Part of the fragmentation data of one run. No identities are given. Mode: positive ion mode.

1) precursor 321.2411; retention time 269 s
Ion m/z | Int.
:-: | :-:
277.134 | 100
303.151 | 100
301.078 | 99
259.218 | 46
283.038 | 42
302.104 | 39
284.171 | 39
304.013 | 34
187.183 | 34
273.006 | 33

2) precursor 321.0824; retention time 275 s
Ion m/z | Int.
:-: | :-:
301.112 | 100
303.125 | 71
302.119 | 55
267.108 | 42
283.040 | 39
277.053 | 36
303.985 | 36
205.099 | 34
258.107 | 33
259.135 | 30

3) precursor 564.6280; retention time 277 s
Ion m/z | Int.
:-: | :-:
547.219 | 100
548.374 | 81
435.280 | 34
322.240 | 25
545.105 | 12
299.186 | 8
518.138 | 6
353.144 | 6
546.058 | 5
220.986 | 5

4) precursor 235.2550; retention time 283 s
Ion m/z | Int.
:-: | :-:
191.054 | 100
217.112 | 80
215.071 | 64
175.092 | 54
173.076 | 37
189.149 | 31
161.057 | 22
135.119 | 17
199.135 | 15
101.075 | 14

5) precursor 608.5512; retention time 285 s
Ion m/z | Int.
:-: | :-:
591.272 | 100
312.118 | 28
561.904 | 16
592.229 | 12
562.883 | 10
589.091 | 9
571.899 | 9
546.891 | 9
591.969 | 9
572.934 | 8

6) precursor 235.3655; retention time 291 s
Ion m/z | Int.
:-: | :-:
175.098 | 100
217.145 | 93
215.155 | 70
173.101 | 61
189.121 | 57
191.091 | 41
161.127 | 36
163.123 | 21
199.097 | 20
216.100 | 18

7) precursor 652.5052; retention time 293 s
Ion m/z | Int.
:-: | :-:
635.206 | 100
636.224 | 41
634.046 | 28
607.018 | 21
440.241 | 21
244.115 | 15
632.745 | 15
632.999 | 13
528.021 | 13
616.051 | 12

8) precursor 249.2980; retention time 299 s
Ion m/z | Int.
:-: | :-:
213.078 | 100
231.114 | 72
203.105 | 61
189.095 | 39
195.107 | 30
185.118 | 27
171.135 | 20
173.114 | 15
229.113 | 13
163.104 | 10

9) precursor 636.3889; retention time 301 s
Ion m/z | Int.
:-: | :-:
619.190 | 100
591.259 | 82
592.274 | 17
620.291 | 16
205.045 | 15
601.055 | 12
385.171 | 11
249.102 | 10
265.070 | 10
617.114 | 9

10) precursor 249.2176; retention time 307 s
Ion m/z | Int.
:-: | :-:
231.101 | 100
229.131 | 52
187.070 | 45
189.097 | 39
213.044 | 38
203.124 | 27
219.066 | 19
171.105 | 15
175.098 | 14
201.129 | 13

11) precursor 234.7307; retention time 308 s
Ion m/z | Int.
:-: | :-:
215.105 | 100
191.076 | 63
175.091 | 41
173.084 | 35
216.109 | 16
217.108 | 14
187.104 | 13
159.139 | 11
176.106 | 9
189.097 | 8

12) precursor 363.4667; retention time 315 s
Ion m/z | Int.
:-: | :-:
345.146 | 100
327.171 | 69
191.072 | 40
281.125 | 35
175.139 | 28
193.143 | 26
173.148 | 25
326.195 | 23
328.257 | 16
145.073 | 16

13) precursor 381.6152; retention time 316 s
Ion m/z | Int.
:-: | :-:
363.152 | 100
345.164 | 26
327.142 | 14
362.151 | 14
346.175 | 11
364.120 | 10
191.095 | 9
281.140 | 6
309.112 | 6
344.182 | 5

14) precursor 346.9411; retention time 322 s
Ion m/z | Int.
:-: | :-:
329.199 | 100
311.192 | 38
327.163 | 29
293.164 | 21
201.115 | 11
328.169 | 9
187.128 | 9
205.131 | 9
203.160 | 8
265.121 | 7

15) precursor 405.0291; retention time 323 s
Ion m/z | Int.
:-: | :-:
247.143 | 100
387.143 | 73
265.160 | 16
385.168 | 12
388.149 | 12
248.154 | 11
359.232 | 11
263.245 | 5
389.119 | 4
251.093 | 3

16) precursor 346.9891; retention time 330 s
Ion m/z | Int.
:-: | :-:
329.189 | 100
327.191 | 53
311.146 | 27
187.171 | 14
328.168 | 14
309.182 | 12
189.173 | 11
293.145 | 10
249.180 | 9
201.170 | 7

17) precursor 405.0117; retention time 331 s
Ion m/z | Int.
:-: | :-:
387.166 | 100
385.141 | 72
247.117 | 47
249.130 | 22
388.130 | 21
263.113 | 21
386.167 | 20
357.208 | 16
265.196 | 12
331.160 | 9

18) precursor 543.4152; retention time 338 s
Ion m/z | Int.
:-: | :-:
525.057 | 100
463.093 | 47
526.048 | 27
464.099 | 23
507.054 | 11
527.029 | 6
508.104 | 5
448.033 | 5
481.059 | 5
490.057 | 4

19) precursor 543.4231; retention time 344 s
Ion m/z | Int.
:-: | :-:
525.033 | 100
463.058 | 41
526.065 | 29
507.071 | 13
464.064 | 12
481.102 | 8
524.197 | 7
508.050 | 6
527.105 | 6
398.146 | 4

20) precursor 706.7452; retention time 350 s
Ion m/z | Int.
:-: | :-:
560.341 | 100
561.304 | 40
398.289 | 33
399.360 | 9
562.345 | 7
380.348 | 6
366.281 | 2
400.299 | 1
678.125 | 1
367.362 | 1

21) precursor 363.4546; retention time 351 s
Ion m/z | Int.
:-: | :-:
345.151 | 100
327.171 | 45
187.077 | 30
217.101 | 29
344.241 | 19
309.116 | 15
191.045 | 13
328.186 | 12
287.140 | 12
201.111 | 11

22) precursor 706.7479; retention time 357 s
Ion m/z | Int.
:-: | :-:
560.321 | 100
561.339 | 44
398.341 | 41
343.115 | 14
688.058 | 10
687.056 | 9
562.350 | 8
399.323 | 7
380.392 | 7
689.138 | 6

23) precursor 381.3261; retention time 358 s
Ion m/z | Int.
:-: | :-:
363.176 | 100
191.090 | 26
364.167 | 15
345.147 | 11
211.149 | 9
327.167 | 8
173.065 | 6
193.165 | 6
187.017 | 4
192.094 | 4

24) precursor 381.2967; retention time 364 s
Ion m/z | Int.
:-: | :-:
363.158 | 100
345.142 | 48
361.204 | 45
327.179 | 42
259.093 | 29
343.230 | 21
309.183 | 18
191.062 | 17
211.138 | 16
362.230 | 11

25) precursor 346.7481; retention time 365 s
Ion m/z | Int.
:-: | :-:
327.170 | 100
329.168 | 41
309.171 | 23
328.195 | 16
311.133 | 11
247.126 | 9
187.147 | 9
287.099 | 9
291.189 | 8
265.186 | 8

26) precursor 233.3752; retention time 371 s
Ion m/z | Int.
:-: | :-:
175.106 | 100
173.087 | 47
215.110 | 24
157.158 | 11
189.124 | 4
187.117 | 4
121.093 | 2
161.084 | 2
171.053 | 2
191.061 | 2

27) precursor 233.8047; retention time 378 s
Ion m/z | Int.
:-: | :-:
175.103 | 100
173.099 | 50
215.159 | 42
187.065 | 10
157.110 | 5
189.113 | 5
145.039 | 4
190.024 | 3
185.178 | 2
147.021 | 2

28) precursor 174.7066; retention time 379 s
Ion m/z | Int.
:-: | :-:
163.148 | 100
130.953 | 40
155.053 | 35
156.917 | 29
157.056 | 25

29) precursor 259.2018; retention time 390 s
Ion m/z | Int.
:-: | :-:
194.991 | 100
213.058 | 89
240.934 | 59
239.084 | 48
244.084 | 42
213.210 | 39
202.991 | 38
199.145 | 31
229.053 | 29
171.052 | 25

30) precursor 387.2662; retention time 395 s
Ion m/z | Int.
:-: | :-:
247.146 | 100
369.172 | 24
248.154 | 11
367.224 | 3
245.130 | 3
370.087 | 2
341.120 | 2
163.082 | 2
229.194 | 2
368.191 | 1

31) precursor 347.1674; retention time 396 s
Ion m/z | Int.
:-: | :-:
329.179 | 100
327.195 | 39
311.189 | 27
247.105 | 16
265.131 | 14
330.156 | 12
293.171 | 11
187.153 | 11
273.108 | 9
328.233 | 7

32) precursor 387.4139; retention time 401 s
Ion m/z | Int.
:-: | :-:
229.127 | 100
369.172 | 27
230.124 | 15
163.023 | 8
247.121 | 8
370.158 | 4
248.171 | 3
371.135 | 3
367.268 | 2
341.081 | 2

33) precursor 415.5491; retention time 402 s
Ion m/z | Int.
:-: | :-:
304.146 | 100
302.115 | 84
312.149 | 57
303.124 | 15
238.119 | 11
330.175 | 10
313.175 | 10
134.120 | 9
219.092 | 9
199.077 | 8

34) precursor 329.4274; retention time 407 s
Ion m/z | Int.
:-: | :-:
311.155 | 100
293.153 | 39
312.178 | 26
189.166 | 17
273.122 | 16
187.134 | 14
147.090 | 14
294.144 | 12
275.146 | 11
251.102 | 11

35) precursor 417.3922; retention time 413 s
Ion m/z | Int.
:-: | :-:
304.120 | 100
305.115 | 16
401.170 | 14
303.176 | 9
219.061 | 8
399.195 | 8
398.201 | 6
302.149 | 6
134.160 | 6
389.185 | 4

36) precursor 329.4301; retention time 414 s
Ion m/z | Int.
:-: | :-:
311.157 | 100
293.177 | 44
187.156 | 22
312.123 | 17
273.110 | 17
189.175 | 16
201.136 | 15
294.195 | 11
145.157 | 11
251.173 | 11

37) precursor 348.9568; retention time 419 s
Ion m/z | Int.
:-: | :-:
221.094 | 100
329.152 | 89
331.185 | 51
251.124 | 41
203.107 | 31
313.183 | 27
330.178 | 22
185.093 | 18
295.149 | 14
311.162 | 13

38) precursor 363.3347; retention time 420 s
Ion m/z | Int.
:-: | :-:
345.151 | 100
327.151 | 58
309.158 | 26
344.164 | 17
328.181 | 16
346.116 | 15
326.168 | 11
317.214 | 11
221.118 | 10
223.205 | 10

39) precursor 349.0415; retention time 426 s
Ion m/z | Int.
:-: | :-:
329.173 | 100
221.084 | 33
331.177 | 24
311.149 | 20
330.169 | 16
251.158 | 14
203.093 | 12
313.173 | 11
201.173 | 11
189.166 | 8

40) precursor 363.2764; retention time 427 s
Ion m/z | Int.
:-: | :-:
345.177 | 100
327.185 | 56
287.142 | 35
309.155 | 31
343.150 | 15
171.137 | 11
328.193 | 11
346.137 | 11
221.150 | 8
281.167 | 6

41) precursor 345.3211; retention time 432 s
Ion m/z | Int.
:-: | :-:
327.177 | 100
287.127 | 56
309.177 | 43
311.207 | 35
145.140 | 18
187.152 | 16
293.172 | 15
328.197 | 14
325.154 | 14
269.139 | 13

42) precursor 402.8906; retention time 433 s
Ion m/z | Int.
:-: | :-:
229.105 | 100
383.156 | 100
385.160 | 96
384.140 | 36
177.002 | 30
386.168 | 21
341.099 | 14
230.094 | 13
247.121 | 13
301.173 | 12

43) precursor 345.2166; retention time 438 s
Ion m/z | Int.
:-: | :-:
327.164 | 100
309.182 | 51
287.112 | 51
291.177 | 18
299.134 | 16
325.165 | 15
281.167 | 13
145.163 | 10
269.148 | 9
159.139 | 9

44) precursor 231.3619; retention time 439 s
Ion m/z | Int.
:-: | :-:
135.122 | 100
213.070 | 77
203.080 | 44
189.075 | 38
185.071 | 29
161.028 | 24
145.127 | 20
123.116 | 19
163.062 | 19
147.133 | 17

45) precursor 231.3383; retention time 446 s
Ion m/z | Int.
:-: | :-:
213.127 | 100
135.082 | 77
161.070 | 62
185.194 | 62
189.089 | 56
203.103 | 56
175.085 | 55
188.137 | 27
201.086 | 27
211.050 | 26

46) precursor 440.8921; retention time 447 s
Ion m/z | Int.
:-: | :-:
421.254 | 100
423.247 | 64
387.254 | 48
231.128 | 34
403.253 | 24
405.262 | 23
281.141 | 22
422.287 | 21
311.120 | 20
424.269 | 18

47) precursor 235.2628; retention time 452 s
Ion m/z | Int.
:-: | :-:
217.118 | 100
189.139 | 65
175.154 | 55
161.116 | 35
147.112 | 25
207.139 | 17
137.107 | 16
163.211 | 13
159.146 | 12
199.154 | 11

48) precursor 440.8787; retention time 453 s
Ion m/z | Int.
:-: | :-:
405.240 | 100
423.238 | 80
421.215 | 73
291.173 | 51
387.230 | 42
406.231 | 28
317.193 | 24
299.135 | 20
265.181 | 19
335.164 | 18

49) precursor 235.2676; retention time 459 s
Ion m/z | Int.
:-: | :-:
175.117 | 100
217.155 | 99
189.124 | 64
215.104 | 53
173.135 | 45
161.128 | 41
147.054 | 25
135.142 | 24
137.120 | 22
159.040 | 21

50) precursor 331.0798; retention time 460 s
Ion m/z | Int.
:-: | :-:
313.196 | 100
311.171 | 66
295.195 | 41
293.173 | 21
312.176 | 14
189.142 | 13
187.165 | 13
191.159 | 12
273.150 | 10
147.110 | 9

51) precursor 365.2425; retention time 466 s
Ion m/z | Int.
:-: | :-:
347.183 | 100
345.182 | 69
329.160 | 67
235.111 | 42
311.174 | 29
327.183 | 18
189.119 | 17
265.183 | 17
346.184 | 15
293.190 | 14

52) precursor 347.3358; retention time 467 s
Ion m/z | Int.
:-: | :-:
329.178 | 100
311.169 | 17
187.107 | 12
330.160 | 12
327.151 | 11
289.091 | 11
189.148 | 9
328.147 | 8
221.082 | 7
293.146 | 7

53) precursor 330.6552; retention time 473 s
Ion m/z | Int.
:-: | :-:
311.145 | 100
313.178 | 91
293.163 | 53
295.193 | 48
189.170 | 33
187.194 | 26
312.196 | 24
201.101 | 19
287.107 | 18
273.103 | 13

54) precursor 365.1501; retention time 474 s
Ion m/z | Int.
:-: | :-:
347.160 | 100
345.168 | 68
329.189 | 38
327.179 | 17
311.170 | 16
346.141 | 12
221.110 | 9
249.089 | 6
207.097 | 6
317.145 | 5

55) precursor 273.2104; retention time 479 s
Ion m/z | Int.
:-: | :-:
241.054 | 100
244.929 | 93
212.991 | 85
229.078 | 73
258.064 | 65
255.897 | 63
258.984 | 37
175.115 | 29
217.115 | 28
165.053 | 28

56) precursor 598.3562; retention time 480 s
Ion m/z | Int.
:-: | :-:
554.974 | 100
555.951 | 73
568.983 | 39
569.953 | 21
571.067 | 13
556.948 | 13
344.953 | 13
583.978 | 12
370.962 | 11
374.304 | 9

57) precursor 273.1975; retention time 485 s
Ion m/z | Int.
:-: | :-:
213.983 | 100
254.995 | 92
197.002 | 88
212.959 | 63
242.993 | 54
187.053 | 50
258.059 | 50
240.937 | 46
244.022 | 44
205.221 | 38

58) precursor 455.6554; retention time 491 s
Ion m/z | Int.
:-: | :-:
409.264 | 100
437.208 | 41
410.250 | 23
419.260 | 16
439.238 | 15
438.215 | 14
313.244 | 10
379.244 | 8
391.245 | 8
436.276 | 7

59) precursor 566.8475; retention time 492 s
Ion m/z | Int.
:-: | :-:
295.025 | 100
547.089 | 30
549.101 | 18
296.081 | 15
526.052 | 13
548.037 | 11
524.047 | 8
550.135 | 8
507.099 | 8
508.069 | 6

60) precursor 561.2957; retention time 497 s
Ion m/z | Int.
:-: | :-:
542.999 | 100
497.074 | 54
499.053 | 49
481.062 | 35
525.014 | 35
543.973 | 29
515.054 | 23
498.047 | 16
500.044 | 14
471.096 | 13

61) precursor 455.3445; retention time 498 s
Ion m/z | Int.
:-: | :-:
437.193 | 100
435.245 | 40
409.261 | 36
438.227 | 32
436.211 | 29
407.241 | 28
419.208 | 19
408.197 | 15
420.215 | 14
417.238 | 12

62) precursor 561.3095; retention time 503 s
Ion m/z | Int.
:-: | :-:
545.161 | 100
543.024 | 61
499.088 | 31
544.036 | 24
497.026 | 22
546.174 | 22
525.023 | 20
481.067 | 20
515.050 | 11
498.086 | 11

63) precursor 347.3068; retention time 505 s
Ion m/z | Int.
:-: | :-:
329.167 | 100
327.184 | 32
328.135 | 26
311.150 | 21
309.115 | 14
287.080 | 12
189.134 | 12
201.130 | 10
293.166 | 9
237.140 | 8

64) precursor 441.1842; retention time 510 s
Ion m/z | Int.
:-: | :-:
305.170 | 100
387.218 | 71
423.250 | 51
405.241 | 36
421.242 | 32
263.141 | 30
317.189 | 17
388.262 | 15
424.242 | 15
306.186 | 14

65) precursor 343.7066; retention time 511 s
Ion m/z | Int.
:-: | :-:
293.152 | 100
311.192 | 74
325.157 | 74
187.137 | 53
145.075 | 37
189.190 | 33
283.134 | 29
326.201 | 19
235.115 | 16
197.104 | 16

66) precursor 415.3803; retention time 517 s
Ion m/z | Int.
:-: | :-:
119.133 | 100
295.091 | 16
133.076 | 16
397.155 | 13
277.046 | 12
120.080 | 7
127.029 | 7
247.094 | 7
398.072 | 4
259.015 | 3

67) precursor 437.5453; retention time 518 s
Ion m/z | Int.
:-: | :-:
421.280 | 100
303.082 | 94
419.192 | 85
403.236 | 69
333.145 | 42
304.115 | 42
281.226 | 36
420.197 | 33
379.399 | 28
393.238 | 27

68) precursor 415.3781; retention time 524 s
Ion m/z | Int.
:-: | :-:
119.115 | 100
398.193 | 42
295.029 | 30
397.206 | 26
395.276 | 20
133.092 | 19
396.227 | 13
277.137 | 11
380.233 | 7
183.123 | 7

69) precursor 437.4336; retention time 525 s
Ion m/z | Int.
:-: | :-:
421.242 | 100
283.138 | 97
419.265 | 65
393.243 | 60
403.233 | 51
391.206 | 44
285.144 | 33
367.152 | 26
418.263 | 25
303.129 | 22

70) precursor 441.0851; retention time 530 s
Ion m/z | Int.
:-: | :-:
421.255 | 100
423.239 | 64
422.271 | 34
405.235 | 21
403.212 | 16
229.078 | 15
424.242 | 14
283.169 | 14
285.181 | 13
299.125 | 12

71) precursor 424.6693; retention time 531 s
Ion m/z | Int.
:-: | :-:
407.258 | 100
405.221 | 65
389.238 | 25
311.170 | 23
283.160 | 20
406.257 | 17
281.108 | 17
387.220 | 16
408.229 | 15
319.168 | 15

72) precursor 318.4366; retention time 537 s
Ion m/z | Int.
:-: | :-:
300.270 | 100
282.268 | 54
301.303 | 16
283.251 | 14
265.265 | 10
270.244 | 6
271.303 | 4
120.126 | 3
109.137 | 3
266.207 | 2

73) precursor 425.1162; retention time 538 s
Ion m/z | Int.
:-: | :-:
405.224 | 100
407.229 | 61
406.333 | 25
408.223 | 22
283.156 | 17
309.128 | 16
335.207 | 16
281.150 | 12
321.137 | 10
231.157 | 10

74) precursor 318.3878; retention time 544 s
Ion m/z | Int.
:-: | :-:
300.276 | 100
282.264 | 85
301.271 | 29
265.219 | 15
283.200 | 10
299.074 | 10
270.250 | 7
189.185 | 6
106.098 | 5
250.084 | 4

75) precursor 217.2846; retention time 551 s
Ion m/z | Int.
:-: | :-:
123.117 | 100
172.990 | 43
199.070 | 41
161.052 | 33
121.013 | 22
137.003 | 21
175.084 | 17
174.022 | 16
199.928 | 12
202.140 | 12

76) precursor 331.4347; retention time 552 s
Ion m/z | Int.
:-: | :-:
313.195 | 100
295.179 | 44
314.196 | 22
189.182 | 10
296.249 | 10
191.180 | 6
277.150 | 6
203.135 | 5
187.119 | 5
223.138 | 4

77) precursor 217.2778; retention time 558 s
Ion m/z | Int.
:-: | :-:
199.115 | 100
123.164 | 84
175.057 | 60
107.113 | 54
146.997 | 53
161.124 | 50
189.106 | 36
147.146 | 30
144.022 | 29
159.139 | 28

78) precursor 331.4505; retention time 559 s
Ion m/z | Int.
:-: | :-:
313.206 | 100
295.156 | 49
253.164 | 15
189.215 | 13
314.230 | 12
221.084 | 8
191.108 | 8
147.151 | 7
312.107 | 7
296.286 | 7

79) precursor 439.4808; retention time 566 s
Ion m/z | Int.
:-: | :-:
421.239 | 100
422.239 | 28
403.205 | 14
351.183 | 14
393.248 | 7
423.236 | 7
404.230 | 7
365.233 | 6
333.186 | 6
355.146 | 6

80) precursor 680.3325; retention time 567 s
Ion m/z | Int.
:-: | :-:
609.190 | 100
610.157 | 31
637.229 | 19
662.175 | 18
483.239 | 10
607.234 | 8
606.191 | 7
638.249 | 7
663.239 | 7
644.199 | 6

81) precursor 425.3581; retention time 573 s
Ion m/z | Int.
:-: | :-:
389.246 | 100
293.164 | 72
319.188 | 31
211.091 | 30
407.271 | 24
390.249 | 24
251.149 | 23
263.175 | 13
294.172 | 13
301.205 | 11

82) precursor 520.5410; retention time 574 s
Ion m/z | Int.
:-: | :-:
184.057 | 100
502.266 | 88
503.264 | 26
185.047 | 9
504.147 | 7
331.139 | 3
485.133 | 2
476.178 | 2
501.204 | 2
510.116 | 2

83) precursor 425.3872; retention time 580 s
Ion m/z | Int.
:-: | :-:
405.271 | 100
407.273 | 80
389.250 | 74
225.123 | 60
387.257 | 43
406.261 | 34
293.168 | 32
319.185 | 28
317.210 | 24
211.141 | 23

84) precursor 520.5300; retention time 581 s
Ion m/z | Int.
:-: | :-:
502.263 | 100
503.197 | 85
184.080 | 66
501.226 | 24
504.292 | 22
474.124 | 11
483.170 | 10
458.201 | 9
484.215 | 9
479.224 | 8

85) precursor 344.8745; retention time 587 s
Ion m/z | Int.
:-: | :-:
300.269 | 100
326.283 | 83
327.181 | 69
282.254 | 50
325.244 | 43
313.153 | 36
299.174 | 35
240.157 | 32
295.263 | 29
245.016 | 23

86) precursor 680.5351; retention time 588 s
Ion m/z | Int.
:-: | :-:
609.194 | 100
610.149 | 37
662.232 | 23
637.210 | 20
483.173 | 17
663.177 | 11
606.199 | 10
638.233 | 10
611.167 | 9
608.235 | 8

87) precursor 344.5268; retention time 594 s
Ion m/z | Int.
:-: | :-:
120.144 | 100
102.141 | 66
300.292 | 61
327.208 | 16
301.324 | 13
325.124 | 7
121.139 | 6
240.241 | 5
313.163 | 5
187.001 | 5

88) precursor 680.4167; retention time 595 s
Ion m/z | Int.
:-: | :-:
609.168 | 100
610.185 | 44
637.176 | 21
662.175 | 19
483.149 | 12
638.235 | 11
663.211 | 10
607.195 | 7
606.183 | 7
608.184 | 7

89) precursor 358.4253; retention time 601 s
Ion m/z | Int.
:-: | :-:
300.255 | 100
340.301 | 37
282.264 | 36
322.286 | 11
341.247 | 7
103.129 | 6
296.280 | 6
265.217 | 5
323.259 | 4
301.156 | 4

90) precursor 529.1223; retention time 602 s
Ion m/z | Int.
:-: | :-:
483.142 | 100
458.135 | 91
511.334 | 23
341.089 | 20
484.112 | 18
459.108 | 18
510.398 | 17
455.126 | 16
199.117 | 16
412.163 | 15

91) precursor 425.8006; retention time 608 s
Ion m/z | Int.
:-: | :-:
407.259 | 100
409.258 | 94
285.159 | 86
267.152 | 82
315.038 | 79
355.044 | 75
244.143 | 55
245.135 | 48
389.310 | 46
209.132 | 42

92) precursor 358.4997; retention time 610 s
Ion m/z | Int.
:-: | :-:
340.221 | 100
342.227 | 49
300.240 | 44
341.255 | 32
102.091 | 26
330.229 | 19
120.090 | 18
217.053 | 15
312.236 | 15
247.305 | 15

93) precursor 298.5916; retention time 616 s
Ion m/z | Int.
:-: | :-:
280.002 | 100
279.258 | 66
192.116 | 65
215.085 | 41
105.084 | 38
145.116 | 36
263.171 | 34
261.053 | 26
280.143 | 25
278.928 | 23

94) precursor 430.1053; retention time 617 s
Ion m/z | Int.
:-: | :-:
412.258 | 100
413.223 | 27
394.237 | 12
411.316 | 9
410.281 | 5
214.092 | 4
395.270 | 3
358.256 | 3
392.311 | 3
393.316 | 3

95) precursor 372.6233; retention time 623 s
Ion m/z | Int.
:-: | :-:
300.271 | 100
116.147 | 62
354.298 | 27
282.224 | 22
301.275 | 20
336.276 | 11
265.280 | 6
283.226 | 6
337.340 | 5
270.180 | 5

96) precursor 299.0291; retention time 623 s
Ion m/z | Int.
:-: | :-:
280.141 | 100
279.174 | 61
145.022 | 57
235.022 | 44
251.055 | 39
280.265 | 31
269.264 | 27
281.100 | 27
203.116 | 25
246.147 | 20

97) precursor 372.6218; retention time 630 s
Ion m/z | Int.
:-: | :-:
300.265 | 100
116.147 | 71
283.284 | 43
354.329 | 38
282.288 | 27
355.282 | 14
353.237 | 13
301.252 | 11
284.307 | 6
335.305 | 5

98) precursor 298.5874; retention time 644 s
Ion m/z | Int.
:-: | :-:
279.185 | 100
183.236 | 93
280.270 | 41
130.147 | 32
173.147 | 26
281.053 | 26
268.219 | 25
161.053 | 23
251.209 | 21
207.241 | 20

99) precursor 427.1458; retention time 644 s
Ion m/z | Int.
:-: | :-:
409.265 | 100
339.169 | 33
410.277 | 31
287.163 | 29
285.167 | 29
261.157 | 22
283.169 | 20
271.187 | 20
269.193 | 15
325.194 | 13

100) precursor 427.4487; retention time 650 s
Ion m/z | Int.
:-: | :-:
409.272 | 100
410.269 | 41
339.211 | 24
271.138 | 23
269.197 | 19
285.125 | 18
261.115 | 18
283.174 | 18
325.177 | 17
287.148 | 14

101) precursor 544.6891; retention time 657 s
Ion m/z | Int.
:-: | :-:
377.289 | 100
378.296 | 28
393.301 | 18
411.270 | 13
175.137 | 8
394.249 | 8
529.320 | 7
510.285 | 7
269.133 | 6
526.220 | 5

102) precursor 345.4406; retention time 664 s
Ion m/z | Int.
:-: | :-:
327.185 | 100
295.206 | 99
313.190 | 54
235.159 | 20
277.173 | 18
328.173 | 17
191.165 | 15
253.130 | 14
296.200 | 13
314.160 | 12

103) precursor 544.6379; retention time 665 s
Ion m/z | Int.
:-: | :-:
377.300 | 100
527.232 | 60
516.224 | 58
470.184 | 40
529.264 | 35
329.186 | 33
378.369 | 32
472.092 | 25
528.230 | 25
463.263 | 19

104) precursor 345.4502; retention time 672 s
Ion m/z | Int.
:-: | :-:
326.245 | 100
327.204 | 76
295.208 | 47
313.197 | 34
328.226 | 18
189.133 | 16
239.083 | 11
201.135 | 11
271.155 | 11
269.154 | 11

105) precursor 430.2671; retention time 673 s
Ion m/z | Int.
:-: | :-:
412.249 | 100
413.235 | 25
311.297 | 18
394.290 | 8
411.285 | 6
410.344 | 5
312.278 | 4
395.247 | 3
214.073 | 3
358.199 | 3

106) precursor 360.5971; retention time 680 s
Ion m/z | Int.
:-: | :-:
268.282 | 100
341.325 | 11
269.306 | 11
289.049 | 5
343.146 | 4
324.340 | 4
342.137 | 4
358.803 | 3
290.109 | 3
196.053 | 2

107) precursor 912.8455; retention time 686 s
Ion m/z | Int.
:-: | :-:
841.385 | 100
842.375 | 48
869.369 | 39
894.412 | 34
870.382 | 20
895.446 | 20
697.260 | 13
679.238 | 11
839.372 | 9
484.190 | 9

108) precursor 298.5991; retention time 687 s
Ion m/z | Int.
:-: | :-:
279.232 | 100
225.076 | 65
271.053 | 61
221.237 | 49
187.099 | 45
258.928 | 43
170.147 | 41
281.240 | 40
269.207 | 38
137.054 | 37

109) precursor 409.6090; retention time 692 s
Ion m/z | Int.
:-: | :-:
267.132 | 100
309.160 | 52
321.185 | 31
213.095 | 27
391.252 | 25
268.167 | 19
265.182 | 17
195.113 | 15
295.196 | 14
310.189 | 12

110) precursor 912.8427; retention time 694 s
Ion m/z | Int.
:-: | :-:
841.400 | 100
842.375 | 47
869.426 | 44
894.430 | 34
870.415 | 20
895.375 | 17
679.196 | 14
483.161 | 12
868.462 | 12
501.200 | 12

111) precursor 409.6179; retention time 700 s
Ion m/z | Int.
:-: | :-:
267.157 | 100
391.263 | 64
321.195 | 51
309.173 | 48
268.164 | 43
213.110 | 32
251.137 | 21
307.143 | 19
392.237 | 19
195.142 | 18

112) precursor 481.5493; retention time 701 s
Ion m/z | Int.
:-: | :-:
355.209 | 100
283.138 | 50
465.279 | 25
356.199 | 20
463.226 | 10
284.111 | 6
466.334 | 4
357.249 | 3
177.065 | 3
462.037 | 3

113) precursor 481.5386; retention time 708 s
Ion m/z | Int.
:-: | :-:
465.290 | 100
355.223 | 58
283.149 | 56
466.239 | 18
463.307 | 14
356.206 | 12
177.102 | 6
464.689 | 6
464.355 | 5
372.258 | 4

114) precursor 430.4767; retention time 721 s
Ion m/z | Int.
:-: | :-:
412.259 | 100
413.242 | 30
394.290 | 11
395.285 | 5
214.109 | 3
358.236 | 3
414.282 | 3
388.257 | 2
316.202 | 1
411.390 | 1

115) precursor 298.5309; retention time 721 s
Ion m/z | Int.
:-: | :-:
165.209 | 100
280.121 | 98
254.184 | 87
198.084 | 77
135.140 | 68
226.897 | 62
213.084 | 59
281.959 | 57
181.115 | 53
193.241 | 50

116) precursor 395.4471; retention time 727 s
Ion m/z | Int.
:-: | :-:
377.302 | 100
311.214 | 98
293.178 | 37
269.199 | 29
251.153 | 27
378.298 | 26
312.199 | 23
325.255 | 19
307.215 | 18
271.207 | 11

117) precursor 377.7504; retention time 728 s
Ion m/z | Int.
:-: | :-:
171.118 | 100
159.091 | 87
157.087 | 77
197.119 | 54
253.144 | 47
251.135 | 24
293.159 | 21
209.155 | 19
211.204 | 14
183.078 | 14

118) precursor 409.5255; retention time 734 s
Ion m/z | Int.
:-: | :-:
269.167 | 100
211.158 | 65
391.263 | 19
270.138 | 18
212.170 | 12
267.173 | 11
251.126 | 9
265.144 | 8
285.164 | 8
245.169 | 7

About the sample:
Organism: Fungi
Instrument: amaZon X
Study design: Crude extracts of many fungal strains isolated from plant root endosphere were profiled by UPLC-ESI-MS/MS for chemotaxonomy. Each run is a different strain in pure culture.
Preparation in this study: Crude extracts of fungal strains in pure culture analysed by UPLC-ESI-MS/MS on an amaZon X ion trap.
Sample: setting: root endosphere isolate; method: UPLC-ESI-MS/MS, amaZon X; material: crude extract of pure fungal culture
Title: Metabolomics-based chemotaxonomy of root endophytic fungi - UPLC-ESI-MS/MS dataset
